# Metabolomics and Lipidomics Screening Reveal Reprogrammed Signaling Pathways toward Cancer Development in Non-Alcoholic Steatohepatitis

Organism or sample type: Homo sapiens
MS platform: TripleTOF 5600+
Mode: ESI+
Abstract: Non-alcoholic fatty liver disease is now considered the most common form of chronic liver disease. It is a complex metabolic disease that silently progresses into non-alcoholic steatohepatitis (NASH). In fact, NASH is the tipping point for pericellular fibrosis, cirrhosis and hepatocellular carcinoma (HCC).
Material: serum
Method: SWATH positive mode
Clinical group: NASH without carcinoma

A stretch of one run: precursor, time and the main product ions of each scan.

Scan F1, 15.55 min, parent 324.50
{"peaks": [[59.0485,38],[112.8934,21],[114.8922,11],[115.1107,13],[117.0893,12],[173.1535,37],[306.2438,12],[307.2457,100],[308.2513,25],[312.3249,63],[313.3278,16],[314.3387,32],[317.1082,18],[322.3073,12]]}

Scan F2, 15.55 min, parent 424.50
{"peaks": [[257.0733,15],[309.2553,17],[355.2644,15],[373.2714,24],[376.2608,42],[377.2642,13],[391.2810,17],[409.1617,15],[411.2858,19],[413.2573,11],[414.2161,100],[415.2177,32],[416.2123,17],[421.3124,14]]}

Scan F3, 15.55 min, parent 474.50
{"peaks": [[184.0745,49],[221.0824,30],[341.0195,61],[342.0197,29],[413.2718,34],[429.0921,41],[445.1206,71],[446.1243,38],[447.1161,33],[459.2575,70],[461.2527,43],[467.1388,100],[468.3146,33],[469.2968,44]]}

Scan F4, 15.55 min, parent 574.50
{"peaks": [[551.2318,99],[552.2973,50],[552.3978,78],[555.2020,57],[557.2789,95],[558.2861,100],[559.3154,95],[562.3173,72],[565.2623,67],[566.2874,62],[569.2079,51],[569.2886,53],[571.2614,70],[571.3539,63]]}

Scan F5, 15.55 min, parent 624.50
{"peaks": [[221.0821,18],[281.0521,17],[355.0697,56],[356.0709,28],[357.0698,24],[605.3368,13],[610.1847,100],[611.1846,69],[612.1895,49],[613.1765,21],[613.3365,13],[616.4568,14],[617.4620,13],[621.3245,19]]}

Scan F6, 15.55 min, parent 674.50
{"peaks": [[280.2621,60],[298.2735,51],[341.0257,53],[355.0696,39],[429.0904,65],[430.0927,31],[652.3137,100],[653.3463,38],[655.3634,36],[657.3297,33],[662.3799,27],[663.4547,46],[670.4570,55],[671.3424,31]]}

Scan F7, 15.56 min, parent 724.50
{"peaks": [[184.0720,62],[666.4699,11],[682.4619,10],[701.3500,9],[702.3214,9],[703.5734,100],[704.5720,40],[705.5774,21],[706.3367,13],[708.4341,11],[711.3940,11],[719.3370,10],[720.3855,12],[721.2730,9]]}

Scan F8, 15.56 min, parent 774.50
{"peaks": [[184.0733,17],[376.2602,16],[398.2379,22],[414.2131,100],[415.2157,27],[729.3089,22],[730.3080,16],[758.2139,14],[760.5843,12],[763.4224,12],[764.3521,38],[765.3535,23],[769.3038,71],[770.3036,27]]}

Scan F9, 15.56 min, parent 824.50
{"peaks": [[413.2664,36],[425.1396,46],[429.2403,100],[430.2496,28],[431.2414,17],[803.5350,31],[806.5680,36],[808.4006,18],[811.4998,19],[816.4336,16],[819.5016,29],[820.5306,34],[821.4962,27],[822.5311,17]]}

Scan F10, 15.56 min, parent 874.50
{"peaks": [[112.8941,30],[414.2132,30],[416.2139,30],[429.2431,100],[430.2416,50],[485.2637,36],[675.4174,30],[765.4893,29],[857.2965,43],[859.5360,59],[864.5320,47],[866.4369,27],[871.2345,28],[871.4208,31]]}

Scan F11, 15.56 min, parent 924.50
{"peaks": [[416.2055,58],[485.2611,66],[676.4114,66],[694.3876,65],[696.3652,60],[752.3321,70],[754.3554,65],[758.3013,58],[903.2890,100],[907.6978,53],[908.2625,74],[914.5095,79],[918.2372,80],[922.0137,56]]}

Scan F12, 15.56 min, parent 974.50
{"peaks": [[416.2184,51],[692.4055,46],[702.3364,100],[921.5353,47],[942.1484,57],[953.4309,45],[955.6089,54],[956.1657,54],[956.5059,48],[957.2217,54],[958.1690,89],[962.1821,48],[964.2043,96],[968.1351,48]]}

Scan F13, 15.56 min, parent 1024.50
{"peaks": [[416.2232,50],[702.3473,57],[826.4772,46],[995.1287,68],[1002.1063,45],[1002.5733,57],[1003.3828,45],[1004.4496,51],[1005.6416,62],[1009.6956,43],[1010.1036,60],[1010.6271,100],[1014.8675,46],[1019.7813,43]]}

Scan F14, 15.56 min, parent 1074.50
{"peaks": [[416.2143,63],[946.1548,44],[1016.5099,46],[1050.8113,47],[1051.7640,39],[1052.7681,100],[1053.4111,89],[1056.1644,42],[1056.9126,42],[1061.8151,52],[1065.3771,37],[1065.5999,48],[1069.4512,53],[1069.7506,53]]}

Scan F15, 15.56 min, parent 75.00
{"peaks": [[50.0139,3],[53.0014,11],[55.0538,3],[58.0276,5],[59.0486,100],[60.0470,4],[60.0789,6],[61.0331,10],[65.0401,4],[69.0457,19],[70.0645,6],[72.0826,3]]}

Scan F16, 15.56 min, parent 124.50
{"peaks": [[58.0662,55],[59.0510,31],[59.0731,19],[65.0385,10],[72.0824,18],[73.0660,11],[77.0387,7],[80.0493,9],[91.0579,9],[107.0677,7],[118.0870,100],[119.0893,7],[120.0809,10],[121.0299,17]]}

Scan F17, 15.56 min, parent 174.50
{"peaks": [[59.0499,23],[77.0385,19],[105.0746,23],[107.0485,28],[131.0672,18],[133.0634,22],[135.0425,43],[135.1006,26],[149.0219,62],[158.0971,21],[158.1532,100],[163.0405,27],[170.0976,31],[171.0976,24]]}

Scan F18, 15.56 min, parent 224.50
{"peaks": [[73.0655,19],[77.0388,17],[93.0696,20],[149.0253,100],[159.0663,35],[165.0562,39],[173.0822,16],[177.0578,27],[205.1582,46],[207.1700,16],[214.2549,59],[215.2599,17],[219.1730,25],[220.1831,27]]}

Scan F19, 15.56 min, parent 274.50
{"peaks": [[57.0688,5],[121.0272,3],[144.1733,3],[149.0226,100],[150.0268,14],[201.0442,3],[205.0843,7],[256.2270,2],[256.2988,52],[257.3012,12],[262.2541,2],[270.2765,3]]}

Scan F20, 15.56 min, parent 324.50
{"peaks": [[59.0483,58],[98.9832,18],[112.8951,27],[114.8928,15],[115.1107,18],[173.1547,33],[251.0024,9],[254.2440,10],[307.2459,100],[308.2491,19],[312.3253,43],[314.3414,30],[317.1106,14],[322.3153,9]]}

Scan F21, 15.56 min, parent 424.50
{"peaks": [[257.0740,19],[309.2621,13],[355.2665,14],[373.2707,17],[376.2608,40],[377.2631,13],[391.2841,23],[409.1676,15],[411.2925,17],[413.2723,12],[414.2168,100],[415.2201,34],[416.2195,17],[421.3177,18]]}

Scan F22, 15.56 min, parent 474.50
{"peaks": [[147.0659,21],[184.0734,38],[221.0853,28],[341.0193,46],[429.0887,38],[445.1172,53],[447.1175,25],[451.1660,27],[459.2537,49],[467.1370,100],[468.1459,25],[468.3043,27],[469.1419,25],[469.2914,21]]}

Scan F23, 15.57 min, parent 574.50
{"peaks": [[112.8935,35],[467.1929,41],[552.3040,48],[553.2972,36],[553.3824,68],[555.2781,41],[556.2537,39],[561.3165,45],[562.3253,100],[564.3503,45],[565.2661,43],[566.2972,55],[567.2904,97],[569.2937,48]]}

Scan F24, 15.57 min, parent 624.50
{"peaks": [[221.0847,16],[267.0043,10],[281.0512,18],[336.6966,11],[355.0679,86],[356.0653,36],[357.0705,25],[610.1843,100],[611.1870,89],[612.1829,57],[613.1823,30],[613.3383,16],[614.1724,15],[616.4515,11]]}

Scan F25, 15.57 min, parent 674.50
{"peaks": [[280.2658,46],[298.2769,45],[336.6919,46],[355.0690,35],[429.0852,85],[430.0895,35],[652.3325,100],[653.3375,36],[654.3242,40],[657.3290,40],[661.4573,35],[663.4443,42],[665.4114,32],[666.3745,32]]}

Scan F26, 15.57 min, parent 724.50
{"peaks": [[184.0735,59],[429.2476,10],[682.4698,20],[683.4768,10],[702.3949,10],[703.5730,100],[704.5864,46],[706.4187,12],[707.1140,19],[707.4583,9],[709.4617,22],[712.4138,8],[716.4156,10],[722.4147,8]]}

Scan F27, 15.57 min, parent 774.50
{"peaks": [[184.0708,20],[376.2560,16],[398.2422,27],[414.2134,100],[415.2169,22],[416.2133,15],[729.3033,28],[757.3647,15],[758.2082,20],[759.2250,23],[764.3431,43],[765.3512,16],[769.2966,61],[770.3132,28]]}

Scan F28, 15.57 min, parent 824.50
{"peaks": [[413.2676,32],[414.2204,15],[416.2239,18],[425.1301,42],[429.2393,100],[430.2345,19],[431.2388,15],[451.1682,19],[803.5466,18],[805.5361,16],[806.5569,25],[807.5822,19],[819.4982,30],[820.5207,39]]}

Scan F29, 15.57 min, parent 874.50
{"peaks": [[429.2386,100],[430.2499,22],[459.2540,24],[469.2870,20],[488.5533,20],[702.3828,22],[714.3375,20],[754.3826,23],[851.5142,41],[857.3224,24],[860.5414,23],[863.3927,22],[864.4417,27],[872.5272,19]]}

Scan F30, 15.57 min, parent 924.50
{"peaks": [[485.2621,87],[658.4415,64],[694.3688,63],[870.2556,80],[901.5536,88],[907.5370,65],[913.5540,61],[914.5436,88],[915.6141,93],[919.5757,76],[920.5306,62],[921.3712,75],[921.5284,79],[922.0002,100]]}

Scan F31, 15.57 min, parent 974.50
{"peaks": [[112.8950,49],[702.3313,46],[922.2084,49],[953.4327,89],[960.2113,100],[960.4647,50],[962.1901,43],[967.5024,50],[967.9505,57],[969.1366,43],[970.1266,72],[972.1378,58],[972.3227,58],[974.4899,54]]}

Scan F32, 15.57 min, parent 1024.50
{"peaks": [[416.2080,100],[740.3031,40],[948.1758,41],[1000.9687,42],[1002.1018,58],[1002.6091,47],[1006.6689,42],[1008.6996,63],[1010.7246,42],[1016.5867,74],[1017.3115,53],[1018.1765,53],[1018.2351,42],[1019.3320,58]]}

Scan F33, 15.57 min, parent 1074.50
{"peaks": [[416.2130,50],[1051.1177,64],[1053.5088,57],[1054.2211,83],[1058.5753,45],[1060.7727,57],[1061.6100,57],[1062.3555,64],[1062.7422,64],[1063.6171,45],[1065.6537,45],[1068.0615,100],[1069.5502,77],[1071.6505,45]]}

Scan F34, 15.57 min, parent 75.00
{"peaks": [[51.0232,2],[53.0005,15],[53.0377,3],[55.0523,3],[56.0484,3],[58.0311,5],[59.0483,100],[60.0496,10],[60.0792,5],[61.0313,8],[65.0387,2],[69.0429,17],[72.0431,3],[72.0788,3]]}

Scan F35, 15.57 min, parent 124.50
{"peaks": [[55.0539,17],[58.0649,83],[59.0482,23],[59.0722,36],[65.0383,20],[72.0798,29],[73.0635,17],[74.0646,11],[81.0564,12],[91.0562,11],[110.0350,12],[118.0863,100],[121.0299,18],[122.0934,10]]}

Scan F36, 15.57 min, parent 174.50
{"peaks": [[107.0507,17],[121.1052,17],[130.0722,18],[135.0460,77],[149.0241,70],[153.0699,17],[158.0957,22],[158.1535,100],[159.1617,21],[161.0967,19],[163.0385,23],[164.1233,18],[167.0809,17],[170.0955,22]]}

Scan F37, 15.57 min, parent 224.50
{"peaks": [[77.0391,20],[91.0538,18],[93.0698,22],[145.0999,19],[149.0219,100],[149.1304,23],[159.0620,32],[165.0565,40],[175.1453,18],[177.0544,22],[205.1560,59],[214.2528,66],[220.1842,23],[222.1121,17]]}

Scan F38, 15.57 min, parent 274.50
{"peaks": [[57.0698,5],[71.0857,4],[121.0278,3],[133.0918,3],[144.1727,5],[149.0228,100],[150.0256,15],[201.0457,3],[205.0857,11],[256.2997,70],[257.3033,20],[258.1097,3],[262.2532,3],[270.2767,5]]}

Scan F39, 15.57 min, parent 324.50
{"peaks": [[59.0482,35],[98.9843,9],[112.8941,20],[115.1097,12],[173.1528,29],[283.1741,9],[301.1417,10],[307.2491,100],[308.2491,14],[312.3261,32],[313.3300,12],[314.3468,18],[317.1136,11],[321.1362,7]]}

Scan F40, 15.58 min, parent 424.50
{"peaks": [[257.0739,26],[355.2654,14],[373.2754,16],[376.2630,38],[377.2654,10],[391.2834,16],[393.2818,10],[409.1653,14],[411.2914,18],[413.2674,19],[414.2166,100],[415.2185,33],[416.2157,14],[421.3142,17]]}

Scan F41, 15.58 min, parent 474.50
{"peaks": [[147.0633,19],[184.0727,37],[207.0321,19],[221.0827,28],[281.0518,19],[341.0167,53],[369.1205,19],[413.2673,22],[429.0858,27],[445.1207,43],[451.1604,47],[459.2469,43],[464.3099,19],[467.1351,100]]}

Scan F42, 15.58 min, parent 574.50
{"peaks": [[112.8941,75],[371.1198,65],[552.3754,96],[554.2071,56],[555.1491,70],[556.2597,59],[558.3349,62],[561.3130,54],[562.3234,100],[563.3323,100],[565.2651,62],[565.3641,95],[567.3217,100],[571.2802,63]]}

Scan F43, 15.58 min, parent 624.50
{"peaks": [[221.0876,20],[256.2991,9],[281.0488,17],[355.0741,71],[356.0722,20],[357.0695,22],[400.9832,9],[605.1567,9],[610.1928,100],[611.1851,59],[612.1815,49],[613.1857,30],[615.2479,9],[620.3980,10]]}

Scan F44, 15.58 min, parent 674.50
{"peaks": [[221.0841,35],[280.2660,44],[298.2759,42],[341.0197,59],[355.0755,30],[429.0885,93],[430.0928,31],[431.0893,41],[528.5378,38],[652.3212,100],[653.3267,53],[659.3224,42],[663.4463,29],[667.2621,30]]}

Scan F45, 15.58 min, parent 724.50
{"peaks": [[184.0735,73],[542.4918,12],[666.4691,14],[682.4609,32],[701.3435,17],[703.5800,100],[704.5776,51],[705.4283,11],[705.5746,16],[706.3733,14],[706.5469,17],[708.3495,17],[712.3590,15],[714.4028,13]]}

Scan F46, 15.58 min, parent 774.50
{"peaks": [[376.2592,24],[393.2870,19],[398.2338,25],[414.2141,100],[415.2182,19],[729.3176,22],[758.2303,34],[759.2279,19],[760.2228,18],[760.5899,43],[764.3458,49],[765.3580,16],[769.2964,63],[770.3107,18]]}

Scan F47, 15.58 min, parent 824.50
{"peaks": [[413.2670,56],[415.2147,18],[425.1355,35],[429.2396,100],[430.2406,21],[431.2384,18],[801.3591,26],[803.5461,19],[804.5412,22],[806.5551,25],[816.4507,18],[819.5104,45],[820.5352,18],[821.5212,19]]}

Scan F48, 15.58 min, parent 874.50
{"peaks": [[413.2598,34],[414.2205,42],[416.2086,43],[429.2402,100],[430.2452,64],[676.3972,55],[730.3931,33],[855.5746,36],[856.4882,38],[857.3420,44],[861.4819,68],[864.5290,59],[867.5771,48],[871.3525,32]]}

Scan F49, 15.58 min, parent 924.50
{"peaks": [[416.2127,68],[472.5763,55],[485.2656,60],[692.3813,51],[710.3567,49],[754.3448,46],[764.3261,51],[766.3211,42],[906.2662,100],[906.4979,46],[915.4943,49],[916.5145,41],[920.3975,41],[922.6718,61]]}

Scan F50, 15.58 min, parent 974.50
{"peaks": [[112.8947,54],[416.2143,87],[546.5090,50],[692.3820,56],[694.3829,50],[916.1750,55],[918.1550,52],[955.0469,56],[959.5735,75],[967.5358,100],[967.6973,85],[968.4393,95],[968.6766,63],[969.5911,56]]}

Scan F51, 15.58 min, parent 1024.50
{"peaks": [[416.2149,86],[919.5182,87],[942.1588,100],[944.5667,66],[1000.3979,98],[1007.4941,69],[1008.4997,92],[1009.7795,61],[1012.4707,96],[1012.5763,65],[1015.5522,61],[1016.3190,61],[1018.0695,58],[1019.1503,54]]}

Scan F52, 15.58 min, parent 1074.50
{"peaks": [[112.8989,40],[454.1674,39],[702.3411,39],[740.2921,63],[1053.9880,59],[1054.7892,43],[1056.7853,48],[1058.3282,70],[1059.3623,43],[1060.0751,67],[1060.9901,48],[1063.4617,40],[1069.5632,43],[1070.7643,100]]}

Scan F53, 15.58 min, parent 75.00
{"peaks": [[51.0248,8],[53.0031,16],[53.0396,11],[55.0538,9],[56.0490,4],[58.0672,5],[59.0507,100],[60.0500,6],[60.0822,9],[61.0305,13],[61.0421,8],[65.0396,8],[68.0463,5],[69.0457,16]]}

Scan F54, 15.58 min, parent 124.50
{"peaks": [[58.0648,66],[59.0487,19],[59.0722,17],[65.0389,16],[70.0645,7],[72.0814,11],[73.0634,10],[77.0397,8],[91.0531,7],[109.0075,8],[118.0868,100],[119.0902,11],[121.0349,10],[122.0973,10]]}

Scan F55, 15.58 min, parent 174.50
{"peaks": [[79.0569,15],[107.0491,18],[117.0639,16],[121.0281,19],[130.0775,22],[133.0684,25],[135.0454,36],[149.0237,46],[149.1201,15],[158.1006,17],[158.1562,100],[162.1157,16],[163.0414,18],[170.0953,19]]}

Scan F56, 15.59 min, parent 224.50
{"peaks": [[77.0401,23],[91.0556,23],[93.0700,24],[119.0493,21],[149.0217,100],[165.0577,40],[173.0813,24],[177.0531,34],[177.1291,26],[205.1574,63],[207.1713,26],[214.2536,94],[217.1077,25],[219.1750,22]]}

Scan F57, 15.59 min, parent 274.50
{"peaks": [[57.0691,5],[71.0846,2],[112.8938,3],[121.0261,3],[144.1734,4],[149.0217,100],[150.0242,12],[201.0454,3],[205.0848,5],[255.1808,2],[256.2251,4],[256.2993,45],[257.3008,8],[261.1542,2]]}

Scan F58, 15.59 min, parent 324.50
{"peaks": [[59.0485,48],[112.8954,14],[115.1103,14],[173.1524,34],[301.1384,10],[307.2482,100],[308.2539,31],[309.2549,14],[312.3283,45],[313.3306,20],[314.3431,30],[315.1982,11],[315.3483,15],[317.1145,19]]}

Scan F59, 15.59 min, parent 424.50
{"peaks": [[257.0736,26],[309.2589,12],[355.2615,21],[373.2722,24],[376.2608,41],[391.2836,25],[409.1636,27],[409.2809,12],[411.2907,22],[413.2699,15],[414.2159,100],[415.2215,35],[416.2143,15],[421.3165,28]]}

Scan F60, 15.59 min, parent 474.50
{"peaks": [[184.0719,31],[341.0223,42],[369.1235,20],[429.0826,24],[445.1172,49],[446.1159,21],[451.1701,29],[459.2465,48],[460.2606,23],[467.1350,100],[468.1407,32],[468.3089,41],[469.1478,20],[469.3027,32]]}
